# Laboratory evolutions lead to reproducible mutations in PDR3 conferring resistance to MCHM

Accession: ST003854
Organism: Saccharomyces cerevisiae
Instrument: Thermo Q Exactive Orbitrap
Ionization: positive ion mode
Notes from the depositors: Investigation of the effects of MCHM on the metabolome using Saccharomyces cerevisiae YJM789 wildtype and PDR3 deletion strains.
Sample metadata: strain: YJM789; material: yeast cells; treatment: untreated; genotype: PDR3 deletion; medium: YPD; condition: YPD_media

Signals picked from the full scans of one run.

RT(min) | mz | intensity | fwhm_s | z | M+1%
2.66 | 485.309 | 1.8e5 | 4 | - | -
2.67 | 188.116 | 2.0e6 | 10 | 2 | 19
2.67 | 160.085 | 1.6e6 | 8 | - | -
2.67 | 319.162 | 1.6e6 | 4 | - | -
2.67 | 438.739 | 1.1e6 | 3 | 2 | 48
2.67 | 337.172 | 9.4e5 | 5 | - | -
2.67 | 553.766 | 8.4e5 | 3 | - | -
2.67 | 223.635 | 7.1e5 | 9 | - | -
2.67 | 266.148 | 6.9e5 | 5 | - | -
2.67 | 188.121 | 5.2e5 | 10 | - | -
2.67 | 361.701 | 4.9e5 | 4 | - | -
2.67 | 209.619 | 4.8e5 | 12 | - | -
2.67 | 199.624 | 4.3e5 | 8 | - | -
2.67 | 278.676 | 4.0e5 | 3 | - | -
2.67 | 180.598 | 3.6e5 | 4 | - | -
2.67 | 235.143 | 3.5e5 | 5 | - | -
2.67 | 313.187 | 3.2e5 | 3 | - | -
2.67 | 313.649 | 3.0e5 | 6 | - | -
2.67 | 127.039 | 2.3e5 | 27 | - | -
2.67 | 318.130 | 2.3e5 | 6 | - | -
2.67 | 356.193 | 2.0e5 | 6 | - | -
2.69 | 363.711 | 1.5e6 | 6 | 2 | 37
2.69 | 146.081 | 1.5e6 | 14 | - | -
2.69 | 271.104 | 1.4e6 | 4 | - | -
2.69 | 379.694 | 1.4e6 | 3 | 2 | 38
2.69 | 347.229 | 1.1e6 | 7 | - | -
2.69 | 221.109 | 8.2e5 | 4 | - | -
2.69 | 252.637 | 7.7e5 | 6 | - | -
2.69 | 169.090 | 5.4e5 | 3 | - | -
2.69 | 306.677 | 4.6e5 | 4 | - | -
2.69 | 203.601 | 4.4e5 | 3 | - | -
2.69 | 177.102 | 4.0e5 | 3 | - | -
2.69 | 274.158 | 2.9e5 | 3 | - | -
2.69 | 246.616 | 2.9e5 | 3 | - | -
2.69 | 100.076 | 2.5e5 | 6 | - | -
2.69 | 208.635 | 2.1e5 | 11 | - | -
2.69 | 83.065 | 2.1e5 | 7 | - | -
2.70 | 222.614 | 1.7e6 | 4 | - | -
2.70 | 237.619 | 1.4e6 | 3 | - | -
2.70 | 324.172 | 1.3e6 | 3 | 2 | 33
2.70 | 279.666 | 1.3e6 | 5 | - | -
2.70 | 232.603 | 1.2e6 | 4 | - | -
2.70 | 192.598 | 1.2e6 | 4 | - | -
2.70 | 644.337 | 9.0e5 | 3 | - | -
2.70 | 134.574 | 7.0e5 | 5 | - | -
2.70 | 584.341 | 6.5e5 | 2 | - | -
2.70 | 114.563 | 6.4e5 | 4 | - | -
2.70 | 238.148 | 5.1e5 | 9 | - | -
2.70 | 198.088 | 5.0e5 | 4 | - | -
2.70 | 406.225 | 4.9e5 | 4 | - | -
2.70 | 444.221 | 4.5e5 | 3 | - | -
2.70 | 194.619 | 3.8e5 | 8 | - | -
2.70 | 259.645 | 3.5e5 | 5 | - | -
2.70 | 388.255 | 3.0e5 | 6 | - | -
2.70 | 384.188 | 2.9e5 | 8 | - | -
2.70 | 335.188 | 2.6e5 | 3 | - | -
2.70 | 271.632 | 2.4e5 | 3 | - | -
2.70 | 370.707 | 2.3e5 | 4 | - | -
2.70 | 361.209 | 2.0e5 | 6 | - | -
2.70 | 402.246 | 2.0e5 | 11 | - | -
2.71 | 601.789 | 1.3e6 | 3 | 2 | 66
2.71 | 308.669 | 1.3e6 | 3 | - | -
2.71 | 432.246 | 1.2e6 | 4 | - | -
2.71 | 554.305 | 1.0e6 | 3 | - | -
2.71 | 194.632 | 9.3e5 | 6 | - | -
2.71 | 238.640 | 8.5e5 | 8 | - | -
2.71 | 280.638 | 6.7e5 | 3 | - | -
2.71 | 107.554 | 6.7e5 | 6 | - | -
2.71 | 245.648 | 6.2e5 | 5 | - | -
2.71 | 625.343 | 6.1e5 | 4 | - | -
2.71 | 338.177 | 5.6e5 | 5 | - | -
2.71 | 185.614 | 4.5e5 | 4 | - | -
2.71 | 143.118 | 4.3e5 | 7 | - | -
2.71 | 171.593 | 3.4e5 | 4 | - | -
2.73 | 187.624 | 2.6e6 | 8 | 2 | 15
2.73 | 333.214 | 2.4e6 | 5 | 1 | 15
2.73 | 324.154 | 1.8e6 | 3 | - | -
2.73 | 263.653 | 1.5e6 | 4 | 2 | 23
2.73 | 597.336 | 1.4e6 | 3 | - | -
2.73 | 342.178 | 1.4e6 | 3 | - | -
2.73 | 419.213 | 9.9e5 | 3 | - | -
2.73 | 350.685 | 9.7e5 | 3 | - | -
2.73 | 313.631 | 8.1e5 | 3 | - | -
2.73 | 259.141 | 4.9e5 | 9 | - | -
2.73 | 324.682 | 4.3e5 | 3 | - | -
2.73 | 526.299 | 4.2e5 | 3 | - | -
2.73 | 420.733 | 4.0e5 | 3 | - | -
2.73 | 195.111 | 3.9e5 | 4 | - | -
2.73 | 294.672 | 3.6e5 | 5 | - | -
2.74 | 446.736 | 2.2e6 | 4 | 2 | 50
2.74 | 151.097 | 2.2e6 | 6 | 2 | 12
2.74 | 400.231 | 1.2e6 | 5 | - | -
2.74 | 202.629 | 1.1e6 | 6 | - | -
2.74 | 193.624 | 9.9e5 | 5 | - | -
2.74 | 322.181 | 9.7e5 | 2 | - | -
2.74 | 196.095 | 8.2e5 | 3 | - | -
2.74 | 83.059 | 7.2e5 | 14 | - | -
2.74 | 181.108 | 7.2e5 | 8 | - | -
2.74 | 223.142 | 7.2e5 | 5 | - | -
2.74 | 220.113 | 6.9e5 | 3 | - | -
2.74 | 236.150 | 6.6e5 | 10 | - | -
2.74 | 216.135 | 6.4e5 | 6 | - | -
2.74 | 690.344 | 6.4e5 | 3 | 2 | 79
2.74 | 198.106 | 5.5e5 | 5 | - | -
2.74 | 265.140 | 3.8e5 | 7 | - | -
2.74 | 393.691 | 3.8e5 | 3 | - | -
2.74 | 386.240 | 2.9e5 | 3 | - | -
2.74 | 404.251 | 2.8e5 | 4 | - | -
2.74 | 280.656 | 2.6e5 | 9 | - | -
2.74 | 187.108 | 2.4e5 | 6 | - | -
2.74 | 471.293 | 2.0e5 | 6 | - | -
2.74 | 218.985 | 1.9e5 | 8 | - | -
2.75 | 290.146 | 2.5e6 | 9 | - | -
2.75 | 123.582 | 1.7e6 | 5 | - | -
2.75 | 129.066 | 1.2e6 | 4 | - | -
2.75 | 128.068 | 1.2e6 | 3 | - | -
2.75 | 193.611 | 1.2e6 | 4 | - | -
2.75 | 288.653 | 1.0e6 | 3 | - | -
2.75 | 229.130 | 9.3e5 | 3 | - | -
2.75 | 308.177 | 7.4e5 | 4 | - | -
2.75 | 229.143 | 6.8e5 | 6 | - | -
2.75 | 231.140 | 6.1e5 | 5 | - | -
2.75 | 440.238 | 5.5e5 | 5 | - | -
2.75 | 214.096 | 5.4e5 | 3 | - | -
2.75 | 245.137 | 5.0e5 | 11 | - | -
2.75 | 202.624 | 4.6e5 | 6 | - | -
2.75 | 235.080 | 4.4e5 | 3 | - | -
2.75 | 143.064 | 4.0e5 | 4 | - | -
2.75 | 260.142 | 3.9e5 | 6 | - | -
2.75 | 224.642 | 3.8e5 | 4 | - | -
2.75 | 259.153 | 3.6e5 | 9 | - | -
2.75 | 235.622 | 2.9e5 | 7 | - | -
2.75 | 238.129 | 2.6e5 | 6 | - | -
2.75 | 186.019 | 1.8e5 | 11 | - | -
2.77 | 195.621 | 2.5e6 | 3 | - | -
2.77 | 321.185 | 2.5e6 | 4 | 2 | 30
2.77 | 301.187 | 1.5e6 | 5 | - | -
2.77 | 270.120 | 1.4e6 | 4 | - | -
2.77 | 221.625 | 1.3e6 | 4 | - | -
2.77 | 400.219 | 1.2e6 | 3 | - | -
2.77 | 257.143 | 8.4e5 | 4 | - | -
2.77 | 252.145 | 7.6e5 | 8 | - | -
2.77 | 272.658 | 7.6e5 | 3 | - | -
2.77 | 634.320 | 6.4e5 | 3 | - | -
2.77 | 431.215 | 4.9e5 | 6 | - | -
2.77 | 381.693 | 4.7e5 | 3 | - | -
2.77 | 267.150 | 4.7e5 | 6 | - | -
2.77 | 273.648 | 4.2e5 | 11 | - | -
2.77 | 300.671 | 4.0e5 | 7 | - | -
2.77 | 226.617 | 3.5e5 | 3 | - | -
2.78 | 414.222 | 1.4e6 | 3 | 2 | 34
2.78 | 231.632 | 1.2e6 | 6 | - | -
2.78 | 570.300 | 1.1e6 | 4 | - | -
2.78 | 414.235 | 8.3e5 | 3 | - | -
2.78 | 215.127 | 7.6e5 | 6 | - | -
2.78 | 682.364 | 6.5e5 | 4 | - | -
2.78 | 287.664 | 4.9e5 | 6 | - | -
2.78 | 399.215 | 3.2e5 | 7 | - | -
2.78 | 230.138 | 3.2e5 | 6 | - | -
2.78 | 166.595 | 2.5e5 | 8 | - | -
2.78 | 103.072 | 2.3e5 | 4 | - | -
2.79 | 532.778 | 2.6e6 | 4 | 2 | 52
2.79 | 122.058 | 1.3e6 | 4 | - | -
2.79 | 200.076 | 1.2e6 | 4 | - | -
2.79 | 437.207 | 9.8e5 | 3 | - | -
2.79 | 180.616 | 9.3e5 | 8 | - | -
2.79 | 164.093 | 6.6e5 | 4 | - | -
2.79 | 399.145 | 5.6e5 | 4 | - | -
2.79 | 360.224 | 3.8e5 | 6 | - | -
2.79 | 179.608 | 3.1e5 | 6 | - | -
2.79 | 217.634 | 2.7e5 | 5 | - | -
2.79 | 171.077 | 2.3e5 | 6 | - | -
2.81 | 159.095 | 2.2e6 | 7 | - | -
2.81 | 262.140 | 2.1e6 | 5 | - | -
2.81 | 129.576 | 2.0e6 | 4 | - | -
2.81 | 275.172 | 2.0e6 | 7 | - | -
2.81 | 146.081 | 1.4e6 | 7 | - | -
2.81 | 117.076 | 1.4e6 | 5 | - | -
2.81 | 528.770 | 1.4e6 | 4 | 2 | 44
2.81 | 131.574 | 1.2e6 | 6 | - | -
2.81 | 150.090 | 1.2e6 | 4 | - | -
2.81 | 173.608 | 1.2e6 | 4 | - | -
2.81 | 544.273 | 1.0e6 | 4 | - | -
2.81 | 309.166 | 1.0e6 | 7 | - | -
2.81 | 157.109 | 9.7e5 | 4 | - | -
2.81 | 129.582 | 9.6e5 | 4 | - | -
2.81 | 428.201 | 9.2e5 | 3 | - | -
2.81 | 174.100 | 7.7e5 | 4 | - | -
2.81 | 237.632 | 6.9e5 | 5 | - | -
2.81 | 228.596 | 5.8e5 | 6 | - | -
2.81 | 244.129 | 5.4e5 | 6 | - | -
2.81 | 139.083 | 5.4e5 | 3 | - | -
2.81 | 160.103 | 4.3e5 | 3 | - | -
2.81 | 137.589 | 4.3e5 | 4 | - | -
2.81 | 358.683 | 3.7e5 | 3 | - | -
2.81 | 224.624 | 3.3e5 | 6 | - | -
2.81 | 135.564 | 3.2e5 | 3 | - | -
2.81 | 83.072 | 2.8e5 | 27 | - | -
2.82 | 430.212 | 2.6e6 | 4 | 2 | 42
2.82 | 398.209 | 2.3e6 | 5 | 2 | 42
